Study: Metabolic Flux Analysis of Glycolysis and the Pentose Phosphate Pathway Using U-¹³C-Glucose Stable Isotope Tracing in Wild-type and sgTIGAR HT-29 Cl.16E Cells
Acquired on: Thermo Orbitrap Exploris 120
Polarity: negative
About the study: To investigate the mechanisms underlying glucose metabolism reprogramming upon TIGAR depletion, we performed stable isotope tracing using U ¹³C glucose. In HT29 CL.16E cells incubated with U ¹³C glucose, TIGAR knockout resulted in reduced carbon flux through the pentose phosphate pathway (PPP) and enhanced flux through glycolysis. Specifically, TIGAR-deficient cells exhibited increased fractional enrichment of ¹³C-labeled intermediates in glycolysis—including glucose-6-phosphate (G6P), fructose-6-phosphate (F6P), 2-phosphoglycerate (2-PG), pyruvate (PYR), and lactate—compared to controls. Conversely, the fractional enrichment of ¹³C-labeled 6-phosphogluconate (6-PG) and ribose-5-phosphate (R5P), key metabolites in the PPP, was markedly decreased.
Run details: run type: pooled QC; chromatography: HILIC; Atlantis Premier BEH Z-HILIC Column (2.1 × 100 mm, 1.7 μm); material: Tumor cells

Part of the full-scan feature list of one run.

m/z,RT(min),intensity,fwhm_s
124.007,4.14,2.6e8,2
88.040,4.14,9.6e7,1
271.004,4.14,6.0e7,1
436.113,4.14,1.0e7,1
208.985,4.14,8.8e6,1
79.957,4.14,8.2e6,2
282.027,4.14,3.8e6,1
125.007,4.14,2.4e6,2
112.986,4.14,2.3e6,1
199.070,4.14,3.9e7,1
277.059,4.14,1.5e7,1
241.092,4.14,1.2e7,1
229.081,4.14,8.5e6,1
265.048,4.14,7.8e6,1
283.114,4.14,3.0e6,1
173.018,4.14,1.9e6,1
88.040,4.14,1.2e8,1
130.062,4.14,8.7e6,1
527.082,4.14,7.6e6,1
445.079,4.14,7.5e6,1
645.052,4.14,3.8e6,1
487.101,4.14,2.8e6,1
416.053,4.15,2.7e7,1
580.059,4.15,2.3e7,1
334.050,4.15,2.2e7,1
498.056,4.15,2.2e7,1
662.062,4.15,2.0e7,1
206.010,4.15,1.7e7,1
744.065,4.15,1.6e7,1
212.065,4.15,1.1e7,1
252.047,4.15,9.8e6,1
452.020,4.15,9.4e6,1
534.023,4.15,8.3e6,1
826.068,4.15,8.1e6,1
616.026,4.15,8.1e6,1
370.017,4.15,7.4e6,1
698.029,4.15,6.4e6,1
458.074,4.15,6.1e6,1
376.071,4.15,5.0e6,1
288.014,4.15,4.3e6,1
171.047,4.15,2.2e6,2
622.081,4.15,7.0e6,1
540.078,4.15,6.9e6,1
704.084,4.15,6.0e6,1
780.032,4.15,4.8e6,1
786.087,4.15,4.4e6,1
908.071,4.15,3.2e6,1
862.035,4.15,2.8e6,1
868.090,4.15,2.2e6,1
990.074,4.15,2.1e6,1
141.017,4.16,3.9e8,1
223.020,4.16,1.4e8,1
88.561,4.16,3.3e6,1
362.982,4.16,3.1e6,5
608.991,4.16,2.8e6,5
444.985,4.16,2.2e6,4
201.071,4.16,4.0e6,7
280.979,4.16,2.7e6,4
526.988,4.16,2.7e6,5
690.994,4.16,2.2e6,5
141.017,4.17,3.9e8,1
203.087,4.17,8.4e6,11
202.079,4.17,1.7e7,12
305.011,4.17,2.5e6,2
387.009,4.17,2.3e6,4
74.025,4.18,6.8e6,4
118.051,4.18,5.7e7,2
200.054,4.18,4.8e7,4
528.066,4.18,2.0e7,3
610.069,4.18,2.0e7,3
774.075,4.18,1.4e7,3
259.091,4.18,2.6e7,2
364.060,4.18,1.5e7,3
938.081,4.18,3.9e6,3
1020.084,4.18,2.1e6,3
70.449,4.18,2.0e6,3
587.103,4.18,1.9e6,2
551.059,4.18,1.9e6,2
446.063,4.19,2.2e7,3
692.072,4.19,1.6e7,3
70.338,4.19,1.2e7,2
282.057,4.19,7.9e6,3
223.020,4.19,1.4e8,2
389.030,4.19,8.1e6,12
856.078,4.19,6.7e6,3
97.672,4.19,2.1e6,3
470.033,4.20,3.5e7,12
635.040,4.20,1.3e7,11
79.449,4.20,1.1e7,4
1002.049,4.20,7.5e6,9
1043.050,4.20,8.4e6,11
961.549,4.20,3.9e6,5
920.547,4.20,3.1e6,4
143.022,4.20,2.9e6,2
718.046,4.20,2.1e6,9
79.561,4.20,2.0e6,1
307.027,4.21,5.8e6,12
305.034,4.21,2.3e6,11
141.017,4.21,4.2e8,2
387.026,4.21,3.2e8,13
